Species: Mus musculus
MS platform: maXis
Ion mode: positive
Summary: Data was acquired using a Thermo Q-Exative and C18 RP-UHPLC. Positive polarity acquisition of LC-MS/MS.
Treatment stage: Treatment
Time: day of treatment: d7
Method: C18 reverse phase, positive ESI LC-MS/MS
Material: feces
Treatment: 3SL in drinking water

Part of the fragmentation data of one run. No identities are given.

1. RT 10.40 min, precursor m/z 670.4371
Abundant, >50%:
453.274	447.270	419.244	366.214	313.185	424.757	511.812	438.268	395.237	482.291

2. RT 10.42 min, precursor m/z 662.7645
Abundant, >50%:
662.763
Low abundance, <10%:
438.273	175.128	402.244	447.278	409.252	505.312	489.308	233.167	467.297

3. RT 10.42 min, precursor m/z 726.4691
Abundant, >50%:
726.470
Low abundance, <10%:
677.769	678.104	678.437	677.434	678.769	707.126	366.219	706.791	99.079

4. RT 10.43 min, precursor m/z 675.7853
Abundant, >50%:
629.071	453.279	409.253	593.368	511.316	477.292	629.408	651.407	628.745	482.297

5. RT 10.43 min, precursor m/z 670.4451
Abundant, >50%:
361.206	447.279	419.249	482.298	175.127	477.291	628.743	453.278	438.276	395.738

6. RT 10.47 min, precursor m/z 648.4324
Abundant, >50%:
648.432
Low abundance, <10%:
628.749	117.091	429.271	438.281	645.674	389.246	621.414	351.221	447.288

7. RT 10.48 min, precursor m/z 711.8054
Abundant, >50%:
711.806
Low abundance, <10%:
663.440	663.108	662.772	663.769	678.681	117.088	405.235	347.204	692.119

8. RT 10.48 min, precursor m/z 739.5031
Abundant, >50%:
735.807	461.283	490.301
Less abundant, 10-50%:
736.150	737.484	679.451	468.299	736.477	563.366	621.410

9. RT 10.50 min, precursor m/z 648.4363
Abundant, >50%:
648.436
Low abundance, <10%:
467.301	447.289	505.329	621.411	563.376	438.283	389.246	409.265	645.670

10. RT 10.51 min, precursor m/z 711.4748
Abundant, >50%:
711.476
Low abundance, <10%:
663.111	663.446	663.779	662.775	453.280	504.329	133.084	505.329	380.240

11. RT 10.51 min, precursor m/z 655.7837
Abundant, >50%:
489.316	380.242	433.274	402.756	409.265	460.298	438.785	117.089	447.286	402.255

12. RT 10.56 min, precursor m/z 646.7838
Abundant, >50%:
447.287	438.284	505.333	389.248	621.413	563.372	467.305	380.238	496.326
Less abundant, 10-50%:
351.220

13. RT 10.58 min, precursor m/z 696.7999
Abundant, >50%:
696.801
Low abundance, <10%:
648.436	648.771	424.268	649.110	505.330	679.452	648.101	380.241	482.307

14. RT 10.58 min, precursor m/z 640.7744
Abundant, >50%:
447.288	409.261	438.285	467.306	380.243	389.247	438.782	467.800
Less abundant, 10-50%:
186.122	496.325

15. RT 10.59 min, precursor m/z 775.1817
Abundant, >50%:
775.183
Low abundance, <10%:
726.811	726.486	711.484	409.267	697.469	483.298	505.332	727.480	186.124

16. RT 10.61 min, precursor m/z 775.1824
Abundant, >50%:
775.183
Low abundance, <10%:
467.299	696.786	447.290	454.278	679.453	711.464	99.077	726.480	460.309

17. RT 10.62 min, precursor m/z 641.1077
Abundant, >50%:
389.248	380.241	438.283	467.304	447.291	438.783	496.318	409.263	380.743	351.224

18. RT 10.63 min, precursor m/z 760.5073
Abundant, >50%:
760.507
Low abundance, <10%:
711.807	712.142	711.474	648.435	712.477	433.269	696.794	446.280	313.198

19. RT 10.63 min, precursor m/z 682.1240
Abundant, >50%:
682.124
Low abundance, <10%:
678.937	438.292	563.366	665.440	621.407	679.452	549.362	505.326	678.441

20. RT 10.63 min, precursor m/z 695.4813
Abundant, >50%:
693.198	648.099	648.773	693.455
Less abundant, 10-50%:
648.437	693.698	482.311	692.951	424.270	651.423

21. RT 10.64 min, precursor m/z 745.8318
Abundant, >50%:
745.832
Low abundance, <10%:
697.463	697.132	696.801	697.800	698.135	313.191	410.259	497.318	489.315

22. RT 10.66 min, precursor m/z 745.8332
Abundant, >50%:
745.833
Low abundance, <10%:
697.469	697.133	696.803	697.794	453.288	395.246	679.457	703.964	504.327

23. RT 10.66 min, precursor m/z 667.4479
Abundant, >50%:
667.449
Low abundance, <10%:
648.433	648.098	117.089	496.331	467.307	447.286	621.413	648.762	409.261

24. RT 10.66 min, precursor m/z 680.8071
Abundant, >50%:
402.254	431.273	505.335	549.362	460.297	467.306	621.414	409.765	438.285	677.783

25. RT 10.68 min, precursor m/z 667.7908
Abundant, >50%:
667.790
Low abundance, <10%:
467.309	648.103	117.091	648.446	447.291	563.385	389.255	467.817	409.268

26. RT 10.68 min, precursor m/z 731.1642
Abundant, >50%:
731.164
Low abundance, <10%:
682.799	682.463	682.135	683.127	389.247	475.329	447.285	409.266	728.818

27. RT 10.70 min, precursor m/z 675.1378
Abundant, >50%:
431.280	460.299	402.260	117.092	665.445	175.132	433.278	460.805	389.252	506.343

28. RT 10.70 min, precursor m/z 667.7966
Abundant, >50%:
667.797
Low abundance, <10%:
447.297	505.343	389.255	438.293	409.268	621.428	467.317	648.120	331.214

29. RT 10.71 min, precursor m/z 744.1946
Abundant, >50%:
741.171	696.808	740.841	505.344	697.148	740.507	497.328	389.253	371.241
Less abundant, 10-50%:
565.360

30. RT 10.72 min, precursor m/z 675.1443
Abundant, >50%:
409.272	438.292	489.330	402.262	373.238	175.135	433.283	380.245	467.313	467.815

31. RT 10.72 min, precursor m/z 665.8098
Abundant, >50%:
505.338	409.271	380.248	438.293	447.296	563.382	663.124	467.810	621.429	496.330

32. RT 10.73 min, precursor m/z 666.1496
Abundant, >50%:
447.301	505.343	389.256	380.255	467.318	438.297	117.094	496.338	409.273	621.433

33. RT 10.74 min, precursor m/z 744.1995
Abundant, >50%:
697.147	740.841	741.178	740.511	373.240	505.343	438.296
Less abundant, 10-50%:
439.284	447.296	679.468

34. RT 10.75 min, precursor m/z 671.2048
Abundant, >50%:
667.802	668.137	668.471
Less abundant, 10-50%:
667.466	668.806
Low abundance, <10%:
671.205	669.138	669.468

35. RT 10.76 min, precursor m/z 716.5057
Abundant, >50%:
716.506
Low abundance, <10%:
668.140	667.806	667.470	668.469	453.303	389.258	453.801	467.320	505.348

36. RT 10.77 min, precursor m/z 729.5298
Abundant, >50%:
682.485	682.146	682.813
Less abundant, 10-50%:
475.321	446.298	562.384	438.293	505.349	683.146	447.301

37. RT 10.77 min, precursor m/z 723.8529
Abundant, >50%:
667.805	668.138	667.473
Less abundant, 10-50%:
668.474	682.476	682.149	117.093	409.281	504.343	467.319

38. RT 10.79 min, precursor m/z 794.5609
Abundant, >50%:
794.562
Less abundant, 10-50%:
745.867	746.194
Low abundance, <10%:
730.840	745.528	716.521	731.185	388.251	403.264	667.815

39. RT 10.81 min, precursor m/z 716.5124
Abundant, >50%:
716.513
Low abundance, <10%:
667.812	668.147	667.479	409.280	361.229	424.283	482.329	505.354	419.279

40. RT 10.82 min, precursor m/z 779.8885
Abundant, >50%:
779.887
Less abundant, 10-50%:
731.188
Low abundance, <10%:
731.522	668.140	730.857	731.856	667.476	511.364	732.182	403.249

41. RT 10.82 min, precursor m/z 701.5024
Abundant, >50%:
701.501
Low abundance, <10%:
682.147	431.797	158.972	117.096	682.819	389.265	487.338	489.347	467.336

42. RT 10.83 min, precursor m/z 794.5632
Abundant, >50%:
794.564
Low abundance, <10%:
716.837	731.193	716.184	746.200	730.866	468.331	533.864	787.977	484.330

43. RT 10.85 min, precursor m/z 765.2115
Abundant, >50%:
765.213
Less abundant, 10-50%:
716.847	716.174	716.512	717.180
Low abundance, <10%:
667.811	717.520	745.524	186.132	717.856

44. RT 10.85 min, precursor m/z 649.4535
Abundant, >50%:
649.453
Less abundant, 10-50%:
647.468
Low abundance, <10%:
541.878	403.260	346.207	627.436	621.437	468.315	521.343	449.295

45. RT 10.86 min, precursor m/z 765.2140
Abundant, >50%:
765.215
Less abundant, 10-50%:
716.847	716.510
Low abundance, <10%:
716.181	717.185	717.515	701.506	482.336	447.306	717.852

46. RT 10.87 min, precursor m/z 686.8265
Abundant, >50%:
686.827
Less abundant, 10-50%:
667.812	667.477
Low abundance, <10%:
668.147	668.481	563.388	683.164	351.236	438.302	380.262

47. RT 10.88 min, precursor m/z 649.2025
Abundant, >50%:
649.205
Less abundant, 10-50%:
647.478	117.099	438.806
Low abundance, <10%:
635.453	496.252	410.270	625.395	562.901	645.679

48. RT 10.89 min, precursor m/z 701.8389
Abundant, >50%:
701.839
Low abundance, <10%:
447.307	431.294	438.303	563.397	621.439	505.353	665.471	380.258	460.819

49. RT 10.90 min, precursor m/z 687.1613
Abundant, >50%:
687.162
Low abundance, <10%:
667.812	685.474	667.477	668.490	505.353	467.323	380.262	668.154	467.827

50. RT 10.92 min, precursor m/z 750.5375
Abundant, >50%:
750.539
Low abundance, <10%:
701.834	702.169	701.502	702.503	702.835	389.263	748.207	533.360	719.253

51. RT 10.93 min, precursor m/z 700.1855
Abundant, >50%:
697.240	697.484	433.295	696.992	438.305	447.310	467.325	389.267	696.487	547.383

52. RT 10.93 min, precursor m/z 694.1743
Abundant, >50%:
438.304	402.274	460.319	692.153	409.278	433.300	117.097
Less abundant, 10-50%:
447.312	431.298	496.354

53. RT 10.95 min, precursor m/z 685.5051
Abundant, >50%:
438.302	380.262	447.308	505.354	679.483	563.397	621.439
Less abundant, 10-50%:
409.779	438.801	389.264

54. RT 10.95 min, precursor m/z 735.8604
Abundant, >50%:
735.858
Less abundant, 10-50%:
687.156	687.492
Low abundance, <10%:
686.819	716.170	687.830	716.518	366.243	482.326	716.833

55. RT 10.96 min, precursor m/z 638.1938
Abundant, >50%:
638.195
Less abundant, 10-50%:
117.101	175.134	621.436	349.198	365.070	615.132	519.347	634.436	402.785

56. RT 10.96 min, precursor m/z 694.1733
Abundant, >50%:
375.247	489.340	373.245	692.487	518.361	525.371	518.852	402.274	460.315	179.123

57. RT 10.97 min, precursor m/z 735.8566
Abundant, >50%:
735.857
Less abundant, 10-50%:
687.492	687.155
Low abundance, <10%:
687.828	686.823	351.242	688.168	716.177	117.096	201.134

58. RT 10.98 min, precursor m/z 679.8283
Abundant, >50%:
409.278	467.322	438.302	496.344	447.306	389.264	380.756	505.347
Less abundant, 10-50%:
525.364	400.269

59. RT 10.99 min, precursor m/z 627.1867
Abundant, >50%:
627.181
Less abundant, 10-50%:
624.400	549.276	99.085	468.320	302.126	534.840	495.328	613.400	191.038

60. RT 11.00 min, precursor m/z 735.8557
Abundant, >50%:
735.857
Less abundant, 10-50%:
687.488
Low abundance, <10%:
686.820	687.155	687.824	688.156	438.304	467.819	511.359	395.263
